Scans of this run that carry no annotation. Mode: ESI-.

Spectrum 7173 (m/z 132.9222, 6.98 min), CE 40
100.9320 = 5
115.9195 = 100
116.9196 = 8
117.9172 = 5
132.9221 = 10

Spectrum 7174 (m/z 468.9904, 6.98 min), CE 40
112.9844 = 18
217.7711 = 100
264.9876 = 16
271.2188 = 32
284.9944 = 16
302.9860 = 15
314.9865 = 15
348.9906 = 17
368.9881 = 15
388.9900 = 24
408.9933 = 33
428.9947 = 33
448.9983 = 33
468.9952 = 55

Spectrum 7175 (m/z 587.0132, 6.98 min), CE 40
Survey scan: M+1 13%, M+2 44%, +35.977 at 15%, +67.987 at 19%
78.9579 = 11
92.9949 = 9
217.9397 = 100
283.2629 = 16
352.9828 = 15
398.9875 = 10
402.9821 = 24
416.9808 = 11
422.9891 = 18
438.9842 = 9
442.9929 = 19
527.0158 = 9
567.0161 = 10
587.0178 = 27

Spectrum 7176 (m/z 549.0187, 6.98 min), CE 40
68.9944 = 26
92.9944 = 28
218.2478 = 81
218.2747 = 100
296.9944 = 26
314.9865 = 27
360.9901 = 32
364.9857 = 56
402.9834 = 25
404.9937 = 37
488.9910 = 38
508.9999 = 40
529.0172 = 24
549.0193 = 65

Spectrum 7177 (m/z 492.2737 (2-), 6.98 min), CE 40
78.9577 = 35
152.9952 = 66
218.1850 = 94
218.2113 = 17
227.2014 = 89
267.2331 = 100
295.2640 = 19
344.9402 = 23
364.9825 = 18
412.9919 = 18
433.0022 = 15
452.9939 = 14
472.9996 = 17
492.2713 = 77

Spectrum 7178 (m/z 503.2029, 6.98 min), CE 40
78.9577 = 13
110.9842 = 11
219.9296 = 33
267.1964 = 96
267.2328 = 100
314.9863 = 7
326.9863 = 12
402.9865 = 15
414.9896 = 8
435.2140 = 39
435.2585 = 28
442.9817 = 15
462.9939 = 21
483.0063 = 19

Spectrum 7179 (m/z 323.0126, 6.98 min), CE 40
163.0754 = 32
174.9558 = 14
178.9922 = 21
198.9977 = 20
214.9923 = 16
216.9882 = 36
219.0050 = 18
221.1727 = 44
252.9897 = 20
254.9860 = 25
255.1961 = 37
262.9933 = 22
282.9807 = 47
302.9817 = 100

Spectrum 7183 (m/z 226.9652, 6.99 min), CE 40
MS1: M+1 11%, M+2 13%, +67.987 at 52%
70.9979 = 10
86.9929 = 14
92.9946 = 10
102.9878 = 18
114.9874 = 27
130.9826 = 95
140.9950 = 8
142.9916 = 16
158.9777 = 100
162.9980 = 15
178.9924 = 15
206.9880 = 14
222.7944 = 6
222.8175 = 16

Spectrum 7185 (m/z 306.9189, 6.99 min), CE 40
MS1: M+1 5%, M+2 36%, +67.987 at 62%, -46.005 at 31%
78.9579 = 20
102.9556 = 100
112.9843 = 11
170.9441 = 5
187.0396 = 17
205.1589 = 13
216.9890 = 8
218.9862 = 4
226.9929 = 5
238.9930 = 5
240.9896 = 8
247.0002 = 4
266.9839 = 25
286.9928 = 13

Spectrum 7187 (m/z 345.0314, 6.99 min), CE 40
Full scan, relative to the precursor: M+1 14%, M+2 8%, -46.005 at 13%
51.0517 = 14
63.0445 = 16
78.9577 = 58
228.9891 = 42
235.7491 = 20
264.9884 = 100
276.9901 = 40
278.9866 = 70
284.9946 = 39
304.9994 = 65
316.9837 = 39
324.9931 = 70

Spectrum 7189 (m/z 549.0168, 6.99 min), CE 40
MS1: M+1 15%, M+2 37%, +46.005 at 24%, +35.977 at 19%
218.1330 = 100
218.1602 = 43
283.2295 = 24
290.9875 = 30
326.9865 = 22
364.9857 = 42
400.9826 = 31
402.9820 = 25
405.0009 = 19
428.9861 = 25
448.9919 = 27
488.9941 = 29
508.9970 = 44
528.9955 = 40

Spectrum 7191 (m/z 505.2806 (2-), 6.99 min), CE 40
78.9576 = 24
152.9950 = 40
164.9266 = 20
253.2172 = 76
267.2327 = 100
269.2121 = 75
290.9860 = 21
340.9818 = 42
424.9841 = 33
437.2285 = 61
444.9869 = 34
464.9879 = 34
485.0038 = 37
505.2849 = 43

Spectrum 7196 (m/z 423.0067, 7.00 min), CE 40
78.9579 = 75
152.9946 = 100
253.2180 = 18
254.2205 = 47
255.2330 = 63
266.9855 = 14
278.9866 = 29
287.2220 = 15
298.9926 = 14
314.9844 = 41
342.9825 = 23
362.9888 = 32
382.9899 = 37
402.9815 = 54

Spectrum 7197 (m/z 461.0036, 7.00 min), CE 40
97.8531 = 20
114.9110 = 25
240.9888 = 24
264.9909 = 22
304.9841 = 23
312.9907 = 33
314.9858 = 23
352.9843 = 40
360.9924 = 36
380.9804 = 60
400.9879 = 92
420.9900 = 100
435.6824 = 20
440.9873 = 88

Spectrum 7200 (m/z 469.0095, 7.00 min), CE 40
112.9846 = 62
218.2164 = 100
218.2432 = 96
264.9892 = 40
270.2169 = 30
271.2243 = 76
284.9965 = 31
302.9853 = 37
305.0036 = 34
348.9916 = 31
388.9905 = 65
408.9911 = 79
428.9794 = 89
448.9955 = 78

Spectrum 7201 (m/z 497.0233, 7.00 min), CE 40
78.9580 = 20
152.9952 = 23
251.2037 = 9
269.2119 = 100
290.9864 = 10
292.9842 = 10
328.9815 = 9
376.9850 = 14
390.9833 = 10
396.9947 = 13
416.9898 = 20
436.9836 = 12
456.9950 = 14
477.0012 = 12

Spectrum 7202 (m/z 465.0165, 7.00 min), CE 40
78.9578 = 19
110.9839 = 9
167.0106 = 9
168.0137 = 2
196.0377 = 4
267.1969 = 20
267.2332 = 14
268.2006 = 5
269.2125 = 6
295.2639 = 24
296.2673 = 100
297.2697 = 8
404.9877 = 3
444.9964 = 2

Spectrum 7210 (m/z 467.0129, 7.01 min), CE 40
78.9578 = 18
140.0111 = 4
157.0863 = 3
196.0374 = 6
214.0484 = 3
218.9281 = 7
251.2013 = 6
269.2121 = 100
270.2155 = 33
302.9881 = 2
386.9899 = 3
406.9911 = 4
426.9879 = 5
446.9875 = 7

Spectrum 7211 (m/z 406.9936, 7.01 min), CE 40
78.9579 = 40
96.9594 = 13
152.9947 = 67
290.9867 = 33
302.9854 = 13
318.9823 = 28
326.9844 = 47
338.8742 = 18
338.9879 = 21
340.9835 = 21
346.9881 = 45
366.9783 = 67
386.9871 = 60
406.9939 = 100

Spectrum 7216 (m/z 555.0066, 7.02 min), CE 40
78.9578 = 45
112.9843 = 36
152.9953 = 33
267.2325 = 100
276.9899 = 14
322.9888 = 15
340.9836 = 36
390.9758 = 62
454.9824 = 23
485.5850 = 16
494.9957 = 17
514.9982 = 31
535.0033 = 20
555.0119 = 49

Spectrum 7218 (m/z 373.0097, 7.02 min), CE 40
146.9595 = 31
174.9547 = 35
228.9875 = 26
261.1282 = 36
264.9898 = 40
266.9853 = 51
292.9845 = 28
302.9886 = 22
304.9121 = 30
312.9888 = 56
332.9846 = 44
352.9808 = 100
355.0361 = 22
357.0138 = 25

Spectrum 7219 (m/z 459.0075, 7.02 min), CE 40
150.0635 = 27
222.9978 = 28
302.9860 = 64
338.9837 = 38
350.9878 = 28
352.9833 = 47
354.9802 = 39
358.9950 = 45
370.9903 = 28
378.9903 = 55
398.9931 = 73
400.0743 = 28
418.9863 = 100
438.9882 = 93

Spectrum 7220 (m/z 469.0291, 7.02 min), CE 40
78.9579 = 24
112.9844 = 51
242.1770 = 31
264.9901 = 50
271.2247 = 59
278.9867 = 34
305.0027 = 36
348.9942 = 24
352.9874 = 25
368.9837 = 40
388.9817 = 33
408.9883 = 53
428.9806 = 92
448.9867 = 100

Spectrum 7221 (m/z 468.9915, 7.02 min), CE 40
112.9843 = 24
220.8325 = 61
264.9903 = 21
266.9841 = 21
269.2126 = 40
270.2162 = 28
271.2247 = 99
290.9842 = 19
348.9930 = 19
388.9856 = 44
408.9857 = 23
428.9786 = 65
448.9936 = 43
468.9953 = 100

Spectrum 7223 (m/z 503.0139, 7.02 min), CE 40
78.9577 = 16
110.9840 = 13
167.0101 = 14
267.1970 = 96
267.2332 = 100
290.9842 = 11
326.9876 = 10
382.9894 = 12
402.9802 = 14
435.2132 = 38
435.2570 = 27
442.9882 = 22
462.9980 = 14
482.9972 = 23

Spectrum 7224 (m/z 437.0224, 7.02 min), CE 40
78.9578 = 7
110.9838 = 4
155.1073 = 3
167.0108 = 4
171.1018 = 5
185.0216 = 3
251.2010 = 13
268.2005 = 4
268.2361 = 7
269.2121 = 100
356.9940 = 4
376.9824 = 3
396.9866 = 3
416.9765 = 4

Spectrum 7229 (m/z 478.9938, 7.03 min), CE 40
78.9576 = 22
138.9091 = 25
206.8967 = 56
218.1379 = 21
218.1635 = 100
274.8847 = 51
281.2112 = 80
282.2156 = 19
342.8715 = 18
352.9859 = 25
398.9896 = 17
418.9835 = 30
438.9911 = 40
458.9945 = 39

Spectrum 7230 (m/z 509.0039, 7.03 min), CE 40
146.9600 = 44
174.9545 = 67
284.9744 = 23
304.9142 = 100
314.9885 = 46
362.9893 = 21
388.9869 = 34
400.9839 = 25
408.9903 = 23
428.9834 = 36
448.9857 = 29
469.0041 = 48
489.0020 = 53
509.0040 = 96

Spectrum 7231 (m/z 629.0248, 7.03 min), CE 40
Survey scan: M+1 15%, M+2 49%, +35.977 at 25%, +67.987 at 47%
57.5988 = 12
60.9856 = 12
80.1859 = 12
87.8853 = 12
100.5281 = 13
166.5191 = 12
188.5667 = 12
218.5463 = 100
218.5737 = 28
269.2155 = 16

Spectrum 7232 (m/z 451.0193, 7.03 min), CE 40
78.9577 = 4
110.9746 = 3
110.9840 = 3
253.2175 = 8
283.2353 = 2
283.2639 = 100
283.3005 = 3
340.9829 = 3
342.9803 = 3
350.9807 = 3
370.9873 = 6
390.9794 = 9
410.9838 = 7
430.9915 = 6

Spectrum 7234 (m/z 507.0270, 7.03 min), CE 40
152.9946 = 24
268.9446 = 18
284.9720 = 100
338.9864 = 20
340.9842 = 15
352.9827 = 16
376.9824 = 19
380.9782 = 16
386.9861 = 25
406.9948 = 21
426.9877 = 39
446.9919 = 33
466.9895 = 39
486.9987 = 42

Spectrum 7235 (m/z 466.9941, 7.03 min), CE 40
78.9577 = 16
140.0105 = 5
157.0865 = 2
196.0372 = 9
214.0482 = 3
251.2006 = 3
269.2122 = 100
270.2156 = 28
426.9871 = 3
466.9890 = 5

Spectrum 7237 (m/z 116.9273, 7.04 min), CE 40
99.9246 = 18
100.9247 = 3
116.9276 = 100

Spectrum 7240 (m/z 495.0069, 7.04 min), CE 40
112.9847 = 50
152.9951 = 30
267.2002 = 34
267.2336 = 100
290.9489 = 44
326.9887 = 25
338.9875 = 31
346.9393 = 52
374.9896 = 35
395.0002 = 30
414.9798 = 42
434.9895 = 58
454.9962 = 62
475.0023 = 65

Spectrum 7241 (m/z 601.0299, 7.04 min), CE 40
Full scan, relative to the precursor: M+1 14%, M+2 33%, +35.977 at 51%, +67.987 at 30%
74.0238 = 10
78.9581 = 16
112.9845 = 10
146.9229 = 13
218.2687 = 100
295.2656 = 11
296.2677 = 23
326.9864 = 17
376.9856 = 19
396.9905 = 19
416.9944 = 20
424.9772 = 11
437.0056 = 19
464.2919 = 11

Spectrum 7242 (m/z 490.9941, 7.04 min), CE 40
112.9848 = 29
218.9806 = 100
255.2315 = 15
287.2228 = 22
314.9872 = 15
342.9812 = 16
355.2110 = 24
362.9859 = 21
364.9848 = 30
366.9750 = 20
410.9873 = 20
430.9787 = 16
450.9890 = 23
470.9976 = 46

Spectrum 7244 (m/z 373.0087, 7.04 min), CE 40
146.9601 = 31
174.9550 = 27
228.9895 = 31
248.9947 = 27
261.1287 = 24
264.9890 = 23
266.9867 = 32
284.9960 = 21
304.9132 = 28
304.9835 = 23
312.9911 = 39
332.9883 = 36
352.9814 = 100
357.0145 = 26

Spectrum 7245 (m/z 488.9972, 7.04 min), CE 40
120.9605 = 21
148.9558 = 66
253.2169 = 61
284.9323 = 25
314.9882 = 25
322.9933 = 21
350.9898 = 22
388.9904 = 45
408.9905 = 48
421.2379 = 33
428.9910 = 57
448.9954 = 37
468.9987 = 51
488.9985 = 100

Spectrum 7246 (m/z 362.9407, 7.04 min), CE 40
114.9873 = 23
130.9824 = 49
158.9776 = 100
224.8024 = 13
226.9653 = 43
226.9887 = 14
256.9846 = 15
266.9854 = 16
282.9984 = 13
294.9814 = 11
302.9846 = 68
314.9837 = 20
322.9918 = 72
342.9772 = 52

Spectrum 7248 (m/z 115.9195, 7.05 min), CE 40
99.9246 = 41
100.9245 = 2
115.9197 = 100

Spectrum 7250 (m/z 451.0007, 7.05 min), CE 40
78.9577 = 6
110.9837 = 3
253.2171 = 7
283.2640 = 100
283.3004 = 3
314.9862 = 4
330.9832 = 3
340.9857 = 3
342.9818 = 3
350.9863 = 3
370.9911 = 4
390.9774 = 11
410.9860 = 8
430.9766 = 9

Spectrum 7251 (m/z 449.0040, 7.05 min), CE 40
78.9578 = 33
240.9896 = 40
264.9892 = 28
281.2113 = 75
281.2480 = 85
300.9914 = 31
302.9859 = 39
305.0020 = 31
320.9961 = 32
340.9846 = 37
368.9823 = 49
388.9810 = 100
408.9850 = 98
428.9890 = 76

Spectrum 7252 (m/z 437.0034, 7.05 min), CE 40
78.9577 = 7
110.9841 = 6
155.1063 = 5
167.0103 = 4
171.1022 = 4
185.0208 = 4
219.0164 = 4
251.2013 = 14
267.2329 = 3
268.2003 = 6
268.2365 = 9
269.2121 = 100
396.9876 = 3
416.9859 = 3

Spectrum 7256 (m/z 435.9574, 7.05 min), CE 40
78.9578 = 18
110.9839 = 11
127.1116 = 3
167.0103 = 13
185.0209 = 7
218.7954 = 4
218.8226 = 2
267.1965 = 83
267.2328 = 100
268.1997 = 16
268.2360 = 15
269.2120 = 9
311.9750 = 8

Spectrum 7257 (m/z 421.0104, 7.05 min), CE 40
78.9578 = 47
148.9561 = 13
152.9948 = 48
216.9444 = 5
218.7895 = 7
253.2170 = 100
284.9331 = 5
300.9880 = 4
314.9864 = 7
340.9860 = 9
352.9850 = 5
360.9876 = 5
380.9812 = 9
400.9890 = 10

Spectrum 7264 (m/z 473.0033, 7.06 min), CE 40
200.8805 = 29
218.1998 = 100
227.2021 = 22
276.9886 = 16
304.9841 = 15
314.9871 = 17
324.9918 = 14
328.9851 = 26
364.9852 = 25
392.9775 = 31
412.9888 = 31
432.9949 = 41
452.9905 = 51
472.9970 = 85

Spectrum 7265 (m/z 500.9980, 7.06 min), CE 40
78.9578 = 17
276.9887 = 23
296.9965 = 20
314.9873 = 25
326.9870 = 22
334.9899 = 20
350.9919 = 15
390.9878 = 17
400.9877 = 33
420.9915 = 32
440.9864 = 49
460.9947 = 47
480.9972 = 50
500.9924 = 100

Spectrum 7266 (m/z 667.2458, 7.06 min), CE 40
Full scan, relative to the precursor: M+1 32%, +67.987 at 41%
67.0705 = 6
78.9579 = 12
112.9841 = 20
146.9382 = 7
167.0099 = 15
197.1735 = 5
266.2941 = 5
295.2641 = 100
297.3539 = 5
309.3680 = 6
425.4186 = 6
463.2825 = 55
531.2673 = 31

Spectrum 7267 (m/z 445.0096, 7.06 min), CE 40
104.9526 = 36
218.2273 = 100
240.9315 = 12
276.9892 = 11
288.9901 = 12
290.9869 = 19
318.9827 = 12
338.9847 = 12
340.9856 = 12
364.9886 = 37
376.9849 = 24
384.9893 = 41
404.9913 = 35
424.9952 = 34

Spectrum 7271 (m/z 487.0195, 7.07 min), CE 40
112.9843 = 35
152.9944 = 34
227.2013 = 56
278.9867 = 35
290.9862 = 36
302.9879 = 81
322.9930 = 43
338.9877 = 39
340.9835 = 33
386.9879 = 36
406.9988 = 47
426.9885 = 94
446.9982 = 84
466.9968 = 100

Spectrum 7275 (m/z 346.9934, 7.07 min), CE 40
211.1710 = 7
238.9930 = 7
240.9892 = 17
258.9980 = 8
276.9898 = 6
278.9869 = 21
279.1577 = 71
280.8964 = 5
286.9976 = 5
298.9924 = 6
306.9824 = 35
326.9839 = 36
346.9904 = 100

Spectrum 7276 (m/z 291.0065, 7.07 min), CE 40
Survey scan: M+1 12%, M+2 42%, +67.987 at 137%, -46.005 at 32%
112.9846 = 38
116.9945 = 18
166.9918 = 33
186.9983 = 47
202.9924 = 35
204.9892 = 44
207.0048 = 22
218.8619 = 100
222.9993 = 20
230.9883 = 29
240.9899 = 42
250.9941 = 43
270.9804 = 33
271.0054 = 21

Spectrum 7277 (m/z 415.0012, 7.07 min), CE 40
78.9581 = 48
112.9846 = 21
238.9937 = 19
240.9904 = 23
278.9124 = 22
278.9872 = 31
279.1569 = 100
314.9898 = 55
326.9880 = 60
328.9844 = 71
334.9933 = 32
354.9889 = 64
374.9923 = 60
394.9872 = 78

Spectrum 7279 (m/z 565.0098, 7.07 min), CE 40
78.9578 = 98
135.0679 = 25
152.9940 = 42
217.8004 = 28
217.8392 = 100
217.8786 = 61
224.8210 = 43
269.2104 = 46
314.9873 = 34
352.9883 = 31
464.9774 = 29
484.9819 = 26
497.2586 = 26
545.0089 = 47

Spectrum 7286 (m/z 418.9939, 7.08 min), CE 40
216.9905 = 15
218.1041 = 38
218.1303 = 100
266.9862 = 18
270.9225 = 20
290.9873 = 17
302.9872 = 36
309.9844 = 18
338.9893 = 41
350.9877 = 29
352.9827 = 18
358.9888 = 54
378.9767 = 94
398.9883 = 77

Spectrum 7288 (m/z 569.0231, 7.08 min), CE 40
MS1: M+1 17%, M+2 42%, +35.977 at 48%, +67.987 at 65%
94.9936 = 12
152.9943 = 13
217.9047 = 100
217.9304 = 16
326.9853 = 16
364.9863 = 31
384.9883 = 20
404.9962 = 17
425.0010 = 23
448.9963 = 20
465.0004 = 13
488.9974 = 28
508.9884 = 14
529.0025 = 14

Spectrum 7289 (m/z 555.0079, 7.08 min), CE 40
78.9580 = 47
112.1454 = 13
152.9945 = 50
267.2333 = 100
268.2364 = 19
278.8391 = 14
302.9850 = 20
340.9850 = 19
390.9788 = 40
410.9874 = 24
451.0007 = 14
514.9983 = 26
550.0937 = 16
555.0068 = 45

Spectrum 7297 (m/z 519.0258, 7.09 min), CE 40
78.9577 = 39
110.9744 = 16
134.0460 = 100
218.7622 = 83
283.2643 = 45
314.9866 = 27
334.9933 = 15
352.9870 = 14
375.0046 = 18
438.9853 = 34
451.2801 = 20
458.9894 = 21
478.9969 = 23
499.0016 = 20

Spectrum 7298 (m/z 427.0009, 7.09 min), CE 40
86.9853 = 11
112.9843 = 43
154.9729 = 11
217.8472 = 100
222.9604 = 21
290.9862 = 17
326.9862 = 26
338.9881 = 11
340.9814 = 10
346.9873 = 17
358.9923 = 18
366.9894 = 28
386.9859 = 17
406.9854 = 27

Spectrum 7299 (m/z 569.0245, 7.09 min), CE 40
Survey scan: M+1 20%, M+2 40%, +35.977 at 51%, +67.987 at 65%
78.9580 = 62
99.0244 = 40
193.0442 = 41
352.9869 = 45
364.9818 = 82
384.9909 = 100
400.9823 = 54
404.9970 = 72
425.0006 = 54
448.9865 = 52
468.9868 = 49
489.0036 = 47
508.9902 = 57
529.0023 = 71

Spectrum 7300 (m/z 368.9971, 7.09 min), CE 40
78.9580 = 14
136.9313 = 24
164.9262 = 80
174.9552 = 33
216.9888 = 18
218.2124 = 100
232.9146 = 19
244.9840 = 16
264.9887 = 24
288.9887 = 18
300.9890 = 18
328.9795 = 61
340.9828 = 16
348.9875 = 58

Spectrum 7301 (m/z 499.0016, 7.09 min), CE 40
78.9576 = 41
152.9947 = 73
158.9776 = 51
218.1966 = 77
218.2360 = 40
224.8095 = 38
227.2012 = 65
267.2331 = 50
271.2260 = 67
314.9858 = 40
438.9846 = 50
458.9880 = 66
478.9967 = 54
498.9955 = 100

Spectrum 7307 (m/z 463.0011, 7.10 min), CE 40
78.9578 = 10
110.9840 = 7
167.0105 = 10
185.0211 = 2
295.2641 = 100

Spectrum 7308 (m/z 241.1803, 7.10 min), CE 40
68.9947 = 3
104.9527 = 34
110.9744 = 18
112.9846 = 4
137.0013 = 6
152.9945 = 4
154.9915 = 19
192.9885 = 6
197.1545 = 7
200.9967 = 10
219.7707 = 19
220.9826 = 23
221.0044 = 5
241.1803 = 100

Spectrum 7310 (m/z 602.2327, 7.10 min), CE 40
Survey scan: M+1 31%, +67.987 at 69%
78.9576 = 14
112.9835 = 6
116.9272 = 17
123.9700 = 6
223.9017 = 6
251.2019 = 6
269.2119 = 100
358.9989 = 6
466.2565 = 68
534.2456 = 16

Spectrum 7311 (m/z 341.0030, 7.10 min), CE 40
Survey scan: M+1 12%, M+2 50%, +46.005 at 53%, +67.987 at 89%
78.9575 = 26
96.9587 = 77
98.9548 = 24
204.9886 = 24
216.9881 = 60
236.9950 = 40
238.0641 = 26
252.9896 = 76
254.9852 = 33
272.9958 = 24
280.9832 = 70
290.9868 = 47
300.9882 = 100
320.9956 = 82

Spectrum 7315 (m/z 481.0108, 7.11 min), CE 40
78.9577 = 22
140.0107 = 8
152.9946 = 5
196.0363 = 7
253.2172 = 10
265.2158 = 5
283.2273 = 100
284.1975 = 6
284.2298 = 16
296.9933 = 4
332.9990 = 5
420.9942 = 4
440.9877 = 10
460.9936 = 9

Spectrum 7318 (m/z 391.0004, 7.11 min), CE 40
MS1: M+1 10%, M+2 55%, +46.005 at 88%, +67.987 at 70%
214.9927 = 22
216.9879 = 16
252.9901 = 28
264.9912 = 26
266.9864 = 61
286.9924 = 22
302.9863 = 100
318.7633 = 16
330.9804 = 46
340.9810 = 27
350.9847 = 90
370.9868 = 86

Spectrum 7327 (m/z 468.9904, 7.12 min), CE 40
78.9579 = 9
112.9844 = 13
217.9998 = 51
264.9903 = 8
269.2119 = 13
270.2155 = 15
271.2271 = 100
272.2303 = 17
284.9959 = 8
388.9799 = 10
408.9963 = 9
428.9859 = 15
448.9929 = 18
468.9889 = 28

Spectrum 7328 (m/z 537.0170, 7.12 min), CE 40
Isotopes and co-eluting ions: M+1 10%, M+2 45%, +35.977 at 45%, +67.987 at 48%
78.9579 = 24
112.9839 = 33
152.9945 = 17
217.9564 = 100
217.9832 = 50
271.2271 = 23
350.9847 = 23
352.9840 = 53
372.9911 = 18
416.9872 = 22
426.9827 = 18
436.9938 = 28
469.2712 = 18
476.9890 = 32

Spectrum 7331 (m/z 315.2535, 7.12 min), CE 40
74.9895 = 6
91.0204 = 11
99.9241 = 6
110.9745 = 33
112.9842 = 6
178.9480 = 13
200.8796 = 7
217.7727 = 53
226.9915 = 7
228.9889 = 16
266.9852 = 29
274.9918 = 10
294.9753 = 23
315.2535 = 100

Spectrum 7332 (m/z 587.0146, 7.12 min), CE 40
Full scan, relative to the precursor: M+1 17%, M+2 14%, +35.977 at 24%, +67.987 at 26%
78.9576 = 38
152.9952 = 28
154.9902 = 23
221.2108 = 100
343.1522 = 24
400.9886 = 23
402.9795 = 53
422.9853 = 43
462.9961 = 22
486.9926 = 20
526.9994 = 27
587.0085 = 59

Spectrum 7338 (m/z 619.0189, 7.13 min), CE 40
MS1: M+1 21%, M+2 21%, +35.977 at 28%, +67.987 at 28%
52.9531 = 15
60.9859 = 16
63.0105 = 19
66.0187 = 15
78.9579 = 19
113.8436 = 15
152.9951 = 43
218.1188 = 82
218.1457 = 100
318.0689 = 20
395.0051 = 17
414.9814 = 29
434.9846 = 23
619.0258 = 19

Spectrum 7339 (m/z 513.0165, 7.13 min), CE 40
78.9578 = 76
104.9527 = 44
152.9946 = 100
253.2172 = 99
267.2326 = 93
276.9877 = 27
284.9951 = 34
288.9882 = 29
315.2528 = 29
326.9883 = 27
412.9851 = 33
452.9827 = 50
472.9945 = 54
492.9905 = 53

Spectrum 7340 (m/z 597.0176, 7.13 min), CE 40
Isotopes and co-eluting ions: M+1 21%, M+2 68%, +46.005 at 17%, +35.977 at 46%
78.9578 = 100
92.9936 = 71
110.9744 = 91
115.9189 = 53
152.9951 = 60
163.0139 = 43
366.9977 = 55
432.9959 = 54
456.9954 = 51

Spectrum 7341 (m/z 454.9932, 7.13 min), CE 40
112.9842 = 17
218.2438 = 47
218.2706 = 52
227.1999 = 20
287.2231 = 14
290.9873 = 37
326.9850 = 21
328.9821 = 16
354.9829 = 14
374.9861 = 26
394.9941 = 22
414.9887 = 33
434.9976 = 34
454.9880 = 100

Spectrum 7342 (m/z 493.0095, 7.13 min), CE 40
78.9579 = 51
152.9946 = 82
227.2006 = 85
228.2042 = 15
267.2328 = 100
268.2368 = 27
270.9252 = 13
344.9421 = 38
364.9814 = 18
392.9855 = 17
412.9845 = 23
432.9922 = 21
452.9896 = 22
472.9950 = 22

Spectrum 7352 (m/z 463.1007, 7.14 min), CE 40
78.9578 = 10
110.9840 = 8
167.0105 = 11
185.0210 = 3
295.2642 = 100
296.2670 = 2

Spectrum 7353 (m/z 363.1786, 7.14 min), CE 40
114.9876 = 15
130.9823 = 43
158.9777 = 100
226.9652 = 35
227.2011 = 13
251.2012 = 59
283.0034 = 9
295.1909 = 12
302.9848 = 44
303.9925 = 10
314.9856 = 10
322.9920 = 34
342.9950 = 31
363.1823 = 11

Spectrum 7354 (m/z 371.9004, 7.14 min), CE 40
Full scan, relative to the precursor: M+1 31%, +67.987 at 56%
57.8895 = 26
99.9242 = 29
103.9188 = 33
143.0712 = 35
188.9985 = 28
228.9889 = 42
234.2346 = 25
235.9267 = 100
266.9844 = 38
292.9825 = 34
304.9120 = 35
351.9972 = 32
352.2664 = 27
352.9872 = 33

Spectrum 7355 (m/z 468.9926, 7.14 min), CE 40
78.9579 = 16
112.9848 = 7
140.0103 = 4
196.0372 = 4
218.1736 = 4
218.2004 = 19
269.2128 = 5
271.2276 = 100
272.2312 = 16
284.9974 = 3
388.9859 = 5
408.9886 = 6
428.9910 = 5
448.9968 = 7

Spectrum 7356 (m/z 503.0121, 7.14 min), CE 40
78.9581 = 11
216.9885 = 8
218.1746 = 25
218.2129 = 10
224.8174 = 9
264.9890 = 7
267.1971 = 29
267.2330 = 100
362.9894 = 9
398.9946 = 7
402.9868 = 9
435.2566 = 46
459.4542 = 7
462.9924 = 15

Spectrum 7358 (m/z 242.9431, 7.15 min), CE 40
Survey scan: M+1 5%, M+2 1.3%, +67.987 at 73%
118.9650 = 19
146.9601 = 74
160.9763 = 4
174.9552 = 100

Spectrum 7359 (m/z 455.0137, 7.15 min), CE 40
78.9580 = 31
112.9846 = 39
141.9095 = 23
227.2010 = 37
242.0252 = 22
287.2214 = 36
290.9873 = 73
326.9865 = 51
328.9798 = 27
331.0002 = 30
374.9882 = 50
394.9827 = 32
414.9867 = 94
434.9928 = 100

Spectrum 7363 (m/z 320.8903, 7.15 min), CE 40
78.9580 = 12
92.9945 = 10
116.9272 = 100
152.9945 = 15
201.0558 = 22
206.8970 = 8
218.8284 = 19
218.8547 = 31
240.9890 = 16
252.9889 = 19
254.9870 = 22
272.9957 = 8
280.9810 = 9
300.9922 = 28

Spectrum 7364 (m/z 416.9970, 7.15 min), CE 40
102.9552 = 12
218.0806 = 100
228.9893 = 19
240.9884 = 18
252.9897 = 12
288.9882 = 19
290.9865 = 33
302.9854 = 11
326.9872 = 13
328.9852 = 15
336.9937 = 19
356.9825 = 40
376.9828 = 58
396.9922 = 42

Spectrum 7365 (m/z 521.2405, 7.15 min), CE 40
78.9580 = 6
110.9842 = 3
112.9843 = 100
180.9721 = 15
218.0040 = 4
218.0299 = 14
248.9598 = 44
295.2642 = 27
316.9469 = 15
440.9880 = 3
463.2845 = 9
480.9922 = 4
500.9924 = 5
521.2388 = 12

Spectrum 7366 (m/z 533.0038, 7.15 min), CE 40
78.9578 = 20
110.9841 = 9
167.0101 = 12
267.2344 = 5
295.2637 = 34
296.2674 = 100
297.2696 = 16
452.9846 = 4
463.2835 = 4
464.2105 = 3
464.2854 = 68
465.2881 = 21
472.9886 = 4
533.0047 = 5

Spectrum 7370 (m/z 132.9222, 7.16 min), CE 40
100.9322 = 5
115.9195 = 100
116.9195 = 8
117.9173 = 7
132.9222 = 11

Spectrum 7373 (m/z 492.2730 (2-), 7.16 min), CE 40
78.9574 = 25
152.9946 = 63
218.2900 = 14
218.3156 = 75
227.2011 = 89
267.2326 = 89
268.2346 = 11
295.2278 = 56
295.2623 = 18
344.9422 = 20
424.2526 = 16
452.9814 = 12
492.2724 = 100
743.9202 = 10

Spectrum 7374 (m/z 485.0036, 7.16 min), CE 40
78.9578 = 90
112.9843 = 48
167.0111 = 60
290.9864 = 62
336.9889 = 51
338.9868 = 68
340.9825 = 50
376.9870 = 74
404.9955 = 67
424.9846 = 80
445.0020 = 86
464.9912 = 100

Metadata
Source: Edwardsiella tarda
MS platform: Agilent 6470A
Material: Bacterial cells
Treatment: exogenous L-arginine
Strain: ATCC 15947
Time: 5 h
Medium: M9 minimal medium
Sample: sample source: Wild-type
Dataset: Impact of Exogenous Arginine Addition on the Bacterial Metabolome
